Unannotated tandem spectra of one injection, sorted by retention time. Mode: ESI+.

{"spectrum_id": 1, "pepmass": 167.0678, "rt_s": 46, "productMz": [84.9578, 97.0665, 103.0519, 120.0775, 125.9837, 131.0268, 149.9783, 167.0688], "height": [16, 17, 17, 13, 14, 15, 17, 100]}

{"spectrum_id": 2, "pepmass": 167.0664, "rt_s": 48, "productMz": [120.0815, 121.9879, 130.9697, 141.0926, 147.9923, 148.9751, 149.0091, 149.0991, 162.0095, 167.0690], "height": [21, 10, 13, 7, 15, 38, 14, 12, 11, 100]}

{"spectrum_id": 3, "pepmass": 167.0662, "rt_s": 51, "productMz": [84.9569, 90.9026, 102.9706, 111.0427, 120.0777, 130.9661, 137.0227, 150.0146, 152.0975, 154.0340, 167.0651], "height": [29, 25, 27, 51, 25, 21, 20, 18, 25, 23, 100]}

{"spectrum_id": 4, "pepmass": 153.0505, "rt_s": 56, "productMz": [90.0237, 93.0262, 95.0869, 106.9903, 107.9482, 111.0783, 125.0040, 126.0616, 132.0428, 153.0518], "height": [28, 21, 12, 28, 29, 21, 26, 39, 40, 100]}

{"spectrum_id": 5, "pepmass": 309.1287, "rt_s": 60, "productMz": [86.0959, 95.0463, 99.0779, 169.0499, 181.0498, 189.0546, 194.1459, 195.0988, 197.0536, 198.1033, 219.1346, 220.1026, 220.9365, 221.0698, 228.2573, 231.0277, 244.9868, 250.1885, 256.1008, 258.9995, 263.0923, 264.2403, 275.2111, 284.1312, 291.8874, 292.1614, 307.1405, 309.1310], "height": [10, 6, 9, 10, 9, 9, 6, 7, 7, 7, 6, 6, 6, 9, 8, 10, 8, 7, 7, 7, 9, 11, 8, 6, 6, 6, 6, 100]}

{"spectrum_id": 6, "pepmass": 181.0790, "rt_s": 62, "productMz": [97.9691, 99.0423, 103.0801, 113.9598, 124.0864, 131.9744, 132.9462, 133.0220, 134.9398, 137.0322, 137.0882, 138.8167, 143.0032, 157.9942, 159.9651, 163.0936, 163.9646, 164.9197, 165.0501, 167.0029, 177.9761, 181.0783], "height": [12, 23, 13, 23, 20, 15, 16, 26, 23, 28, 32, 11, 23, 20, 20, 23, 27, 15, 18, 29, 10, 100]}

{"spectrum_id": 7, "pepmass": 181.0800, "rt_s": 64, "productMz": [95.0464, 95.9552, 129.9757, 136.0666, 144.9939, 157.9743, 159.9705, 165.0502, 165.0912, 173.0611, 177.9789], "height": [74, 66, 80, 54, 57, 71, 83, 100, 71, 60, 60]}

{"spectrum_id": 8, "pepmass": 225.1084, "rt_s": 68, "productMz": [139.0726, 162.9945, 163.1369, 177.9761, 191.1029, 202.1206, 206.0609, 208.0611, 209.0446, 217.0554, 225.1097], "height": [26, 12, 26, 14, 18, 16, 20, 19, 22, 22, 100]}

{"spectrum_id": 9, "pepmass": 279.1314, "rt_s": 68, "productMz": [99.0641, 114.0875, 116.0851, 121.9197, 136.0749, 149.0247, 215.0590, 217.0671, 221.0639, 222.9987, 234.0667, 236.9650, 243.0147, 243.0675, 245.8917, 250.0783, 251.0966, 260.0230, 277.1323, 279.1289], "height": [5, 28, 22, 14, 48, 25, 22, 13, 11, 20, 27, 30, 30, 19, 24, 20, 18, 17, 15, 100]}

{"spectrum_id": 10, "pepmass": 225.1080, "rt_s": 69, "productMz": [96.0040, 112.0862, 144.1080, 167.0738, 201.9847, 207.0627, 207.0970, 208.0668, 225.1101], "height": [47, 32, 31, 40, 10, 23, 34, 28, 100]}

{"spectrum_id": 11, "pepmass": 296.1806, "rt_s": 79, "productMz": [122.0714, 123.0813, 130.0846, 139.0162, 139.0491, 143.1080, 157.0668, 183.0989, 184.1041, 184.9615, 191.0598, 192.0758, 200.8710, 204.1926, 206.0665, 209.0503, 212.9759, 233.0754, 237.1198, 243.8318, 245.0430, 250.8693, 274.0181, 277.0924, 281.2150], "height": [12, 13, 11, 9, 17, 13, 10, 100, 20, 11, 11, 16, 6, 14, 12, 14, 5, 15, 13, 13, 10, 9, 14, 9, 7]}

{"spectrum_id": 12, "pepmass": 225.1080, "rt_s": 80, "productMz": [87.0483, 114.1023, 127.0768, 167.1084, 171.1120, 179.9608, 183.1136, 184.0661, 191.0730, 201.0404, 202.0412, 208.8575, 225.1096], "height": [28, 26, 16, 19, 13, 25, 23, 20, 34, 15, 20, 23, 100]}

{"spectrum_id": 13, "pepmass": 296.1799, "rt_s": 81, "productMz": [86.0995, 101.0581, 114.0930, 127.0386, 137.0764, 139.0537, 181.0818, 183.0981, 184.0795, 184.1017, 185.1049, 215.0735, 219.0578, 229.7701, 249.0399, 256.8885, 261.1223, 262.9792, 268.8994, 270.0567, 279.2313, 280.1405], "height": [10, 10, 11, 10, 6, 12, 8, 100, 8, 8, 8, 12, 8, 5, 7, 6, 8, 15, 6, 4, 8, 8]}

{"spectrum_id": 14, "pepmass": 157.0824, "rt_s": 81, "productMz": [94.0722, 98.0419, 111.0785, 112.1114, 114.0895, 139.0002, 141.0925, 157.0818], "height": [13, 18, 20, 5, 17, 15, 16, 100]}

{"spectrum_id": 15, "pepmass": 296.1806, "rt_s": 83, "productMz": [125.0933, 127.0409, 143.1056, 160.9870, 183.0989, 184.1038, 185.1348, 193.1288, 199.0884, 209.0100, 215.0502, 217.0700, 219.1434, 221.0876, 235.1169, 257.0802], "height": [7, 4, 5, 4, 100, 22, 3, 6, 3, 3, 6, 5, 6, 4, 4, 4]}

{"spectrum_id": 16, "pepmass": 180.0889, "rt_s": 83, "productMz": [108.0829, 120.0316, 123.9644, 124.0398, 125.0933, 127.0498, 143.9645, 145.0993, 157.9791, 161.9815, 162.0804, 171.0834, 180.0907], "height": [57, 72, 37, 54, 46, 57, 43, 44, 50, 54, 57, 57, 100]}

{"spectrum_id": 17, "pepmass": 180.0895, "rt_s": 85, "productMz": [84.9521, 124.0508, 125.0954, 127.0363, 140.1501, 142.0592, 143.1055, 144.1174, 162.0803, 163.1087, 166.0467, 169.0420, 171.0838, 171.8134, 175.9836, 180.0934], "height": [59, 56, 37, 51, 14, 59, 37, 34, 44, 42, 41, 73, 100, 17, 37, 44]}

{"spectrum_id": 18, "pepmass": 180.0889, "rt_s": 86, "productMz": [99.0442, 107.0480, 107.0842, 124.0441, 125.0938, 132.0589, 133.0586, 139.9852, 143.0674, 143.1031, 163.0426, 165.0525, 167.0773, 170.0766, 171.0833, 172.0901, 175.9836, 177.0313, 180.0885], "height": [29, 25, 35, 33, 48, 41, 33, 27, 39, 32, 38, 41, 39, 48, 53, 42, 38, 33, 100]}

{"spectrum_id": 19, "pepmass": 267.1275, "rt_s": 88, "productMz": [139.0726, 167.0724, 173.0557, 183.0301, 207.0913, 229.1127, 244.0589, 249.1219, 250.0941, 250.9388, 251.1063, 251.1628, 257.0100], "height": [88, 70, 100, 64, 76, 85, 52, 67, 73, 79, 42, 85, 42]}

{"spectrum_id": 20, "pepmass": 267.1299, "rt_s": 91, "productMz": [75.0275, 115.0766, 123.1145, 184.0527, 203.0561, 209.1196, 217.0761, 220.1324, 222.0957, 222.1877, 225.1003, 249.0937, 250.0495, 267.1295], "height": [7, 8, 11, 8, 11, 12, 8, 11, 5, 9, 12, 10, 12, 100]}

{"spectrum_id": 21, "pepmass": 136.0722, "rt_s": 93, "productMz": [116.9685, 120.9782, 136.0735], "height": [18, 18, 100]}

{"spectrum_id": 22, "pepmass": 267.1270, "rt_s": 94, "productMz": [151.1120, 183.1055, 186.0872, 189.1395, 205.0586, 208.0984, 223.0908, 229.0674, 237.0998, 239.0664, 246.8888, 249.0998, 249.1469, 250.1917, 251.0871, 267.1286], "height": [21, 9, 15, 16, 9, 15, 12, 15, 20, 13, 12, 12, 7, 12, 12, 100]}

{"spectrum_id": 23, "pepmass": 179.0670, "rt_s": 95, "productMz": [96.0820, 103.0316, 119.0822, 124.0517, 132.9646, 135.0023, 138.0529, 154.9650, 156.0453, 159.9678, 162.9894, 179.0651], "height": [67, 25, 31, 86, 34, 44, 34, 47, 39, 25, 41, 100]}

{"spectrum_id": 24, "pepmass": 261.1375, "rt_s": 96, "productMz": [85.0276, 86.0867, 129.0013, 132.0990, 139.0750, 143.1101, 152.1052, 155.0692, 164.0310, 175.0183, 189.0903, 197.1320, 199.0626, 199.0815, 200.1296, 201.1281, 206.0924, 215.0591, 235.0896, 242.1433, 243.0552, 243.1422, 244.0622, 244.1182, 244.1493, 245.0245, 245.0898, 261.1354], "height": [26, 13, 15, 45, 20, 25, 28, 19, 19, 25, 31, 18, 15, 15, 22, 21, 20, 15, 15, 15, 22, 18, 12, 15, 14, 14, 24, 100]}

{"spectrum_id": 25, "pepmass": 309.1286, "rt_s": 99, "productMz": [147.1020, 179.0722, 181.0791, 182.1258, 201.0036, 219.0932, 226.0182, 247.1234, 248.8985, 251.0995, 253.0757, 276.0127, 282.8536, 288.9314, 291.0339, 291.0849, 291.1358, 292.1902, 301.0319, 307.1516, 307.1857, 309.1311], "height": [12, 8, 6, 6, 8, 7, 9, 6, 9, 5, 10, 6, 5, 5, 6, 10, 7, 10, 4, 8, 3, 100]}

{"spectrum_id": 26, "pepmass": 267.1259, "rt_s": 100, "productMz": [125.0977, 128.9921, 141.0215, 143.1150, 159.1125, 170.1235, 181.0470, 182.0667, 183.1054, 188.1110, 193.9960, 197.0116, 205.1041, 207.0997, 221.0726, 224.1210, 230.9671, 233.1118, 243.1170, 245.0117, 249.1059, 249.1468, 252.1578, 263.0243, 267.1282], "height": [24, 22, 19, 17, 19, 23, 17, 12, 15, 19, 14, 13, 18, 14, 10, 11, 20, 14, 16, 13, 21, 16, 11, 17, 100]}

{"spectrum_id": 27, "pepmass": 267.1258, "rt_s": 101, "productMz": [123.0811, 155.0838, 158.0741, 167.0953, 179.1468, 181.0121, 181.0871, 187.1126, 193.1010, 194.9151, 207.1025, 208.0637, 209.0818, 209.1250, 210.8854, 215.1318, 215.9914, 219.2022, 249.1593, 251.0395, 254.9800], "height": [79, 51, 73, 61, 70, 51, 51, 70, 70, 76, 88, 73, 70, 73, 100, 42, 73, 55, 55, 76, 67]}

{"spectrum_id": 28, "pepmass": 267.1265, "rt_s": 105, "productMz": [89.0346, 99.0760, 127.0745, 159.0296, 184.0336, 187.1209, 199.0659, 209.0330, 210.0477, 218.9489, 227.0734, 243.1108, 246.0634, 247.0390, 247.9476, 249.0934, 249.1815, 250.0750, 250.1002, 251.0838, 251.1280, 252.1294, 257.0961, 263.0309, 267.1271], "height": [22, 21, 23, 17, 14, 17, 12, 24, 25, 21, 28, 20, 18, 13, 34, 23, 24, 22, 14, 18, 20, 22, 25, 24, 100]}

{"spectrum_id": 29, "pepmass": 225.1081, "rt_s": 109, "productMz": [91.0604, 129.0962, 174.0947, 177.9814, 179.0723, 185.0834, 207.0999, 207.1415, 212.9847, 213.0457, 216.0619, 225.1099], "height": [22, 7, 19, 19, 11, 19, 15, 22, 22, 18, 26, 100]}

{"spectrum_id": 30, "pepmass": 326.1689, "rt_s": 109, "productMz": [102.0515, 110.0713, 112.1009, 123.0457, 129.0736, 131.0563, 151.0924, 156.0805, 157.0719, 160.0761, 166.0905, 169.0422, 171.9911, 172.0747, 174.1026, 176.0551, 207.0970, 209.1627, 224.9777, 253.1234, 260.9712, 264.1724, 281.1683, 282.1829, 283.1788, 291.0919, 309.2207, 326.1715], "height": [20, 15, 19, 14, 18, 18, 19, 18, 21, 16, 22, 19, 14, 19, 20, 20, 21, 20, 16, 19, 16, 21, 19, 24, 15, 18, 18, 100]}

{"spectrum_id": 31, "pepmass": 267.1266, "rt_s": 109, "productMz": [109.1164, 110.0420, 117.0935, 120.0840, 121.0702, 138.0459, 139.0534, 149.0626, 177.0845, 180.0784, 182.1125, 183.0921, 193.0763, 207.0798, 209.0504, 213.8808, 223.1295, 224.1391, 227.1965, 242.2547, 244.0309, 245.0119, 249.1139, 249.1227, 249.1470, 256.2316, 262.0694, 267.1291], "height": [19, 14, 20, 17, 20, 12, 21, 17, 13, 21, 12, 17, 14, 17, 16, 18, 16, 27, 23, 5, 14, 18, 14, 19, 9, 9, 6, 100]}

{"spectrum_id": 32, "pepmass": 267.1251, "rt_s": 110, "productMz": [99.0501, 109.1018, 123.0635, 143.1078, 168.9928, 169.0860, 186.0245, 199.0292, 215.0617, 224.1270, 227.0852, 230.0824, 231.0415, 231.1032, 238.9523, 249.1059, 249.1593, 258.0995, 265.1472, 267.1272], "height": [15, 11, 6, 8, 6, 6, 10, 6, 11, 16, 10, 10, 10, 9, 5, 6, 11, 12, 7, 100]}

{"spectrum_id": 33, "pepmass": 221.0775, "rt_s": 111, "productMz": [86.0958, 104.1036, 114.0660, 134.0990, 137.0577, 151.0800, 168.0363, 170.0974, 185.0778, 201.0431, 203.0699, 215.0266, 219.0460, 221.0798], "height": [18, 17, 27, 13, 15, 22, 29, 29, 27, 28, 17, 14, 23, 100]}

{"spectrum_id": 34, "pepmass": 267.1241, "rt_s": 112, "productMz": [155.1087, 163.0808, 175.1156, 181.0149, 189.0573, 203.0672, 207.0998, 208.1040, 213.0398, 214.9187, 217.0318, 223.1027, 227.0284, 229.0342, 249.1469, 250.0372, 250.1223, 264.2305], "height": [41, 82, 49, 64, 44, 74, 74, 100, 28, 69, 51, 72, 72, 51, 51, 64, 62, 23]}

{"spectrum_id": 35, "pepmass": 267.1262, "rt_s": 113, "productMz": [129.0601, 175.0604, 181.0258, 181.0445, 189.1314, 190.1324, 197.0929, 201.0208, 204.0078, 206.0381, 206.1152, 207.1028, 208.1157, 209.0764, 215.0007, 224.1214, 225.1063, 227.0586, 230.0965, 232.1037, 237.0417, 249.1817, 250.1099, 251.2008, 258.0840, 259.9621, 267.1300], "height": [12, 11, 9, 8, 7, 5, 8, 11, 14, 13, 7, 6, 10, 10, 7, 12, 14, 9, 9, 11, 8, 8, 13, 7, 12, 9, 100]}

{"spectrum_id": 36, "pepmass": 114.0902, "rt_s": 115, "productMz": [108.9584, 114.0907], "height": [14, 100]}

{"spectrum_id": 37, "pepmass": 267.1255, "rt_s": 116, "productMz": [126.0304, 127.0093, 127.0542, 131.1200, 145.0200, 190.1128, 190.8851, 191.0695, 198.1535, 207.0594, 207.1044, 215.9942, 217.0756, 224.1269, 239.0415, 239.0661, 239.9445, 250.1598, 253.2244, 262.0368, 265.1115, 267.1276], "height": [4, 8, 20, 10, 10, 11, 7, 7, 13, 8, 10, 5, 10, 8, 11, 11, 8, 10, 5, 11, 7, 100]}

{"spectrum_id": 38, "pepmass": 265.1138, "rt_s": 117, "productMz": [115.0763, 118.0519, 120.0791, 123.0810, 155.0737, 182.8977, 185.0749, 190.0824, 191.0584, 206.1204, 207.0249, 207.0994, 208.1037, 220.1287, 224.1267, 226.1077, 229.0609, 229.1242, 245.0780, 246.0879, 246.9665, 247.0761, 247.1074, 249.0614, 249.0930, 249.1345, 261.0639, 265.1165], "height": [8, 15, 14, 10, 18, 7, 13, 7, 9, 16, 9, 9, 11, 15, 9, 10, 8, 13, 16, 10, 12, 8, 8, 8, 10, 12, 10, 100]}

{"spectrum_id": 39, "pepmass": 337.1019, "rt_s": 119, "productMz": [86.0902, 101.0540, 111.0448, 139.1217, 140.0652, 162.0675, 165.0908, 166.1262, 170.0636, 202.9960, 209.0040, 217.0785, 219.0105, 223.0901, 226.1049, 242.0777, 259.0954, 261.0898, 264.0748, 269.1082, 279.1253, 285.1388, 295.1248, 303.0425, 304.7088, 319.0215, 323.0535, 337.1003], "height": [18, 25, 21, 20, 18, 25, 18, 26, 18, 20, 20, 18, 25, 31, 25, 18, 21, 23, 28, 20, 21, 23, 21, 18, 18, 20, 26, 100]}

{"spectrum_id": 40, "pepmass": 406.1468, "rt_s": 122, "productMz": [104.0711, 139.0373, 151.0391, 152.0338, 160.9743, 161.0678, 163.0386, 190.1088, 191.1083, 202.0865, 207.0683, 207.1084, 209.0388, 215.0823, 216.1350, 218.0423, 218.0821, 223.1444, 239.1249, 241.1394, 242.1028, 249.1061, 255.0534, 261.1127, 285.0787, 303.0872, 304.0901, 310.1037], "height": [37, 46, 79, 24, 16, 19, 22, 18, 19, 16, 20, 19, 18, 20, 16, 16, 17, 16, 21, 18, 20, 18, 20, 16, 27, 100, 37, 22]}

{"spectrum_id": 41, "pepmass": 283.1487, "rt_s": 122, "productMz": [113.0941, 121.0702, 127.0409, 139.0397, 139.9735, 165.0475, 165.1268, 182.0856, 188.1930, 196.0318, 204.0418, 210.0636, 212.0962, 217.0113, 217.0641, 222.8856, 226.1095, 239.0510, 243.0519, 246.0697, 250.1192, 257.0323, 263.1278, 264.0743, 265.1021, 265.1410, 280.8678, 283.1509], "height": [14, 21, 15, 14, 12, 9, 15, 18, 3, 17, 10, 10, 19, 6, 10, 17, 15, 20, 11, 13, 16, 12, 15, 29, 13, 13, 6, 100]}

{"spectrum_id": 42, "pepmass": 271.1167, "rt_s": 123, "productMz": [149.0601, 167.0980, 174.9654, 175.0761, 177.0791, 178.0902, 179.0163, 181.0470, 185.0616, 186.0708, 193.1011, 198.0444, 198.0668, 199.0686, 210.1141, 212.0584, 212.0779, 212.0860, 212.0975, 228.1158, 234.9458, 237.1150, 239.0571, 245.0741, 254.1032, 255.1169, 256.0784, 271.1187], "height": [30, 24, 16, 22, 22, 21, 23, 18, 21, 25, 16, 17, 19, 22, 36, 26, 22, 16, 31, 22, 18, 26, 19, 21, 21, 19, 19, 100]}

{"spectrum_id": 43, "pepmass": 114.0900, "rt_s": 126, "productMz": [96.9762, 114.0912], "height": [11, 100]}

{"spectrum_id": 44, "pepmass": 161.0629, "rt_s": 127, "productMz": [84.9577, 97.0644, 110.0253, 111.0428, 112.9946, 114.9484, 115.0765, 117.0396, 121.0658, 125.0621, 125.9858, 126.0328, 133.0564, 133.9746, 139.0490, 143.0707, 143.9931, 155.0220, 161.0633], "height": [15, 18, 21, 15, 15, 19, 21, 31, 18, 11, 19, 23, 12, 18, 44, 49, 16, 16, 100]}

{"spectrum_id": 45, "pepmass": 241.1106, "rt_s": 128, "productMz": [97.0781, 99.0423, 108.9584, 131.9950, 139.0725, 139.1360, 143.0651, 145.0394, 158.0843, 163.0758, 177.0659, 179.0110, 180.0997, 181.0840, 181.1114, 182.0858, 183.0623, 183.0878, 195.1016, 197.0200, 197.0424, 205.0985, 214.0176, 223.0313, 223.0551, 223.0997, 239.0694, 239.1064], "height": [6, 13, 15, 15, 18, 23, 20, 20, 9, 17, 24, 18, 14, 100, 13, 31, 21, 31, 11, 17, 11, 21, 11, 18, 28, 15, 13, 15]}

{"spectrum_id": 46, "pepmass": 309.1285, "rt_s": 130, "productMz": [85.0274, 116.0698, 123.0789, 128.1114, 152.1171, 165.0601, 174.0576, 181.1192, 185.0994, 194.0957, 206.0691, 215.1346, 223.1054, 234.0612, 236.0581, 250.1378, 252.2335, 255.0149, 260.2250, 268.1552, 275.9860, 278.9882, 286.1154, 295.9945, 300.9902, 307.1017, 307.1331, 309.1300], "height": [19, 14, 16, 17, 15, 16, 12, 12, 13, 11, 16, 14, 12, 14, 12, 12, 11, 16, 15, 13, 14, 12, 19, 15, 15, 16, 13, 100]}

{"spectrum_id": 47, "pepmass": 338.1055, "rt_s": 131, "productMz": [87.0445, 96.0545, 109.0289, 120.0489, 133.0448, 144.0002, 167.0567, 171.0910, 177.1187, 185.0777, 187.1415, 212.1279, 216.0382, 222.0240, 235.0800, 237.1332, 267.1550, 268.0631, 269.0691, 274.0276, 279.0547, 303.0737, 303.1223, 304.0175, 308.0972, 317.1639, 318.2004, 323.1467], "height": [85, 73, 65, 68, 87, 65, 82, 95, 95, 68, 70, 85, 100, 85, 63, 63, 63, 90, 98, 70, 63, 63, 90, 93, 75, 68, 65, 75]}

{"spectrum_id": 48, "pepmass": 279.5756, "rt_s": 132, "productMz": [109.0995, 115.0378, 139.0464, 146.9955, 155.0712, 158.9917, 170.0505, 173.0396, 185.0152, 185.0780, 197.0029, 197.0801, 200.1431, 203.0526, 208.0721, 210.9864, 215.0585, 220.0856, 225.1415, 229.0488, 232.0181, 253.0692, 261.0253, 263.2727, 268.0702, 269.0688, 276.0619, 277.0785], "height": [20, 24, 17, 16, 17, 20, 19, 19, 19, 33, 19, 35, 16, 19, 16, 16, 17, 19, 16, 26, 17, 19, 18, 22, 100, 22, 24, 25]}

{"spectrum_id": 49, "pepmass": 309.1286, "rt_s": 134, "productMz": [117.0546, 141.1043, 157.0843, 167.0709, 186.0709, 199.0603, 201.0348, 216.1380, 227.9415, 235.8289, 236.2634, 242.1183, 246.0447, 247.0923, 248.0730, 267.0511, 268.1523, 271.0953, 276.0525, 290.1480, 291.0749, 291.1149, 291.1273, 291.1340, 293.1477, 307.1153, 307.1436, 309.1316], "height": [9, 6, 10, 7, 10, 12, 6, 7, 9, 6, 9, 11, 7, 7, 10, 7, 9, 8, 7, 10, 12, 10, 8, 14, 11, 6, 9, 100]}

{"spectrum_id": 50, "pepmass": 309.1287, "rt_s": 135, "productMz": [85.0275, 127.0432, 129.0985, 131.0404, 153.0522, 156.9721, 162.0678, 185.0794, 186.0914, 189.0930, 193.0708, 198.9789, 208.9554, 217.1259, 224.9957, 245.0057, 260.0006, 267.0511, 275.0312, 276.0554, 279.0852, 281.9838, 288.1300, 289.1450, 295.9984, 299.1176, 302.0005, 309.1319], "height": [10, 14, 13, 13, 20, 12, 11, 29, 12, 12, 13, 10, 10, 10, 13, 12, 14, 15, 13, 12, 16, 10, 14, 11, 13, 13, 14, 100]}

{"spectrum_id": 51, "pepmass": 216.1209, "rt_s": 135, "productMz": [86.0535, 95.0483, 119.0757, 125.0912, 130.1233, 131.0359, 137.0952, 161.0250, 163.0792, 163.1445, 169.0500, 175.0742, 176.9389, 181.0878, 182.0857, 184.0743, 197.0062, 197.0817, 197.1124, 198.1482, 199.0953, 199.1564, 200.1009, 207.0598, 208.0898, 216.1219], "height": [27, 26, 21, 24, 28, 28, 17, 17, 21, 20, 20, 32, 13, 17, 20, 49, 21, 24, 12, 41, 100, 26, 21, 18, 28, 21]}

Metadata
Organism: Homo sapiens
Acquired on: maXis
Study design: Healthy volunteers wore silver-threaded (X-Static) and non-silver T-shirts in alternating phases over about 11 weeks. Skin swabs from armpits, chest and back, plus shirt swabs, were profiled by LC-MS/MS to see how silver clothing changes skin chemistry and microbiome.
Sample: material: skin swab, lower back; clinical group: healthy; method: reverse phase C18, positive ESI, Maxis Impact II; time: Week 4
Data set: Lululemon clothes study
